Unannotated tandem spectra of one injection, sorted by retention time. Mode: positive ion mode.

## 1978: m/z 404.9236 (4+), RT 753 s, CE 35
strong (>30%): 454.313 463.707 613.419
medium (5-30%): 136.138 229.122 394.015 409.380 455.033 457.896 496.053 544.731 614.353 694.972
weak (<5%): 325.471 448.153 448.828 626.467

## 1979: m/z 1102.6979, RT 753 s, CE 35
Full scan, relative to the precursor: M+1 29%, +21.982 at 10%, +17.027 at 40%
strong (>30%): 648.252 665.347 666.377 1044.384 1084.466
medium (5-30%): 339.272 485.375 486.257 504.008 505.316 514.263 607.302 608.266 647.295 875.317 892.312 893.330
weak (<5%): 391.179 392.152 515.251 537.334 598.440

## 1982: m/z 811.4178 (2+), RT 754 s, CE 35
strong (>30%): 679.734 680.502 736.549
medium (5-30%): 666.039 722.604 727.645 737.396 788.058 793.048 994.379 1065.476 1066.456 1164.473 1165.455 1166.388 1221.453 1222.496
weak (<5%): 666.877 723.556

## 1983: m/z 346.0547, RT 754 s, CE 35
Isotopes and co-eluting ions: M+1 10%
strong (>30%): 152.076

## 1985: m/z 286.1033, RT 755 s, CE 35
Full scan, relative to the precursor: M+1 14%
strong (>30%): 124.162
medium (5-30%): 211.200 240.153 242.112 267.222 268.186 277.063 277.828
weak (<5%): 169.202 213.044 244.099 248.161 264.812

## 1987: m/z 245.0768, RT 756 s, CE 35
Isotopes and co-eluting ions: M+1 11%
strong (>30%): 113.105

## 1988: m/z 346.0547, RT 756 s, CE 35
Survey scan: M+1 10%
strong (>30%): 152.044

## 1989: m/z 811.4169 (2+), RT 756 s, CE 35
strong (>30%): 680.073 736.326 736.972 1164.465
medium (5-30%): 666.041 666.916 680.937 722.617 723.466 727.634 787.788 788.505 793.124 794.048 994.423 1065.363 1066.456 1165.493 1166.463 1221.465 1222.495
weak (<5%): 1223.500

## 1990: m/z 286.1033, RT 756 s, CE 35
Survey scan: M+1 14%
strong (>30%): 124.057
medium (5-30%): 240.182 242.118 267.091 268.140
weak (<5%): 211.086 247.151 277.232

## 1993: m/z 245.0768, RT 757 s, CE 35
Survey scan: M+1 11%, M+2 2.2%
strong (>30%): 113.087

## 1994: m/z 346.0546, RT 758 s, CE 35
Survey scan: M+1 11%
strong (>30%): 152.087

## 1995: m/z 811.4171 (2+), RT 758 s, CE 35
strong (>30%): 680.086 736.590
medium (5-30%): 666.023 680.959 722.675 727.659 737.459 788.081 792.959 793.603 1065.409 1066.487 1164.535 1165.532 1221.507 1222.502
weak (<5%): 666.918 994.372

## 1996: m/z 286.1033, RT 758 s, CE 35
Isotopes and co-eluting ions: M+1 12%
strong (>30%): 124.100
medium (5-30%): 136.164 211.023 213.250 216.265 227.204 240.201 242.078 270.932 276.713
weak (<5%): 199.171 225.058 256.161 257.151 269.221

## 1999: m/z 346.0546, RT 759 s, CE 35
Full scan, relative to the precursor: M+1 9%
strong (>30%): 152.070

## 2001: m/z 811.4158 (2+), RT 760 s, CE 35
strong (>30%): 680.050 736.553
medium (5-30%): 666.129 680.951 722.628 727.743 737.432 787.733 788.479 793.156 994.424 1065.370 1066.378 1164.433 1165.470 1221.471 1222.499
weak (<5%): 666.996 793.975 1166.462

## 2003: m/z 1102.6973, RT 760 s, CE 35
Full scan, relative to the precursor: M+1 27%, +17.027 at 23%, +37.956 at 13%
strong (>30%): 665.191 666.213 1084.575
medium (5-30%): 339.154 485.147 486.166 487.297 504.332 607.137 608.321 633.149 647.404 648.360 892.511 893.415 989.589 1044.403 1083.768
weak (<5%): 340.286 536.453 746.329 874.509

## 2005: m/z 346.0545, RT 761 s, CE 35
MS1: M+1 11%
strong (>30%): 152.113

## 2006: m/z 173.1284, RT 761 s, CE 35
strong (>30%): 132.107 144.938 155.059
medium (5-30%): 100.107 157.165 158.000

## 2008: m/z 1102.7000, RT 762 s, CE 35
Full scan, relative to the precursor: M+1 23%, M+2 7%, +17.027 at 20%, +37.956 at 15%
strong (>30%): 648.403 665.182 666.308 1044.356 1084.618
medium (5-30%): 485.243 486.114 487.072 504.359 537.375 607.262 608.286 632.113 633.203 647.287 745.777 860.280 875.101 892.468 1074.404 1083.892
weak (<5%): 971.579

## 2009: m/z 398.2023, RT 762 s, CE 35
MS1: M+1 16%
strong (>30%): 251.284 366.205 380.174
medium (5-30%): 160.188 191.145 223.278 235.164 236.107 244.180 254.089 262.086 309.125 312.346 315.713 324.053 335.876 340.847 353.869 357.274 362.302 365.331 367.027

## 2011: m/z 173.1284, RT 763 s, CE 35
strong (>30%): 132.129 144.876
medium (5-30%): 127.016 152.057 160.998
weak (<5%): 73.066

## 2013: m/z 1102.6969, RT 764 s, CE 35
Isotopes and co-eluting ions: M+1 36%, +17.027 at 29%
strong (>30%): 665.172 666.205 1084.515
medium (5-30%): 339.185 485.394 486.289 504.239 607.306 608.339 647.266 648.302 892.643 1043.924 1044.540
weak (<5%): 357.222 487.334 537.288 598.395 893.451 971.253 989.491

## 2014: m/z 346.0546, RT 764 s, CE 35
strong (>30%): 152.092
medium (5-30%): 299.691
weak (<5%): 294.706 330.033

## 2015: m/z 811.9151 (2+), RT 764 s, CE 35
strong (>30%): 680.203 680.940 736.732 737.441
medium (5-30%): 666.224 667.023 722.807 723.576 727.794 728.614 788.319 789.084 793.644 1065.464 1066.439 1067.442 1164.575 1165.504 1166.501 1221.634 1222.532 1223.518

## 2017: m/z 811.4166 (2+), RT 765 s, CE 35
strong (>30%): 680.080 736.564
medium (5-30%): 665.762 666.521 680.994 722.593 723.433 737.520 787.824 788.490 793.196 1065.469 1066.501 1164.468 1165.500 1221.491 1222.490
weak (<5%): 727.832 1166.485

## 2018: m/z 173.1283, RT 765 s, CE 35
strong (>30%): 131.944 145.192 155.145
medium (5-30%): 76.072 99.042 101.993 117.101 143.044 152.149 163.953

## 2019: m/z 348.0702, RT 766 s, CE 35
strong (>30%): 136.112
medium (5-30%): 119.092 329.988 332.194

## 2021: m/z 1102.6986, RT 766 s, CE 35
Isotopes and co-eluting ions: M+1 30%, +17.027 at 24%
strong (>30%): 665.342 666.282 1044.322 1084.587
medium (5-30%): 339.147 485.221 486.299 504.599 536.015 608.299 638.368 647.317 648.357 746.202 893.386 989.248
weak (<5%): 487.193 515.213 598.464 632.642 633.475

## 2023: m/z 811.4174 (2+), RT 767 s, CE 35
strong (>30%): 680.144 736.277 736.935
medium (5-30%): 665.738 666.496 680.908 722.859 727.598 788.219 793.185 794.066 994.343 995.499 1065.490 1066.421 1164.455 1165.473 1166.450 1221.518 1222.475 1223.518
weak (<5%): 728.299

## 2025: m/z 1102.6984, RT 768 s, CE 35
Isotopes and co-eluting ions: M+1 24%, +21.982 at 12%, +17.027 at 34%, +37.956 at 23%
strong (>30%): 665.231 666.327 1084.588
medium (5-30%): 340.266 485.302 486.260 487.210 607.258 608.263 647.393 648.368 892.340 893.337 1044.315
weak (<5%): 339.288 504.187 515.313 875.362

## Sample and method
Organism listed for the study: Spinacia oleracea
MS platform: LTQ-FT (Thermo Fisher Scientific)
This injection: organism: Spinacia oleracea; cultivar: Wasesaradaakari; treatment: no film; tissue: leaf
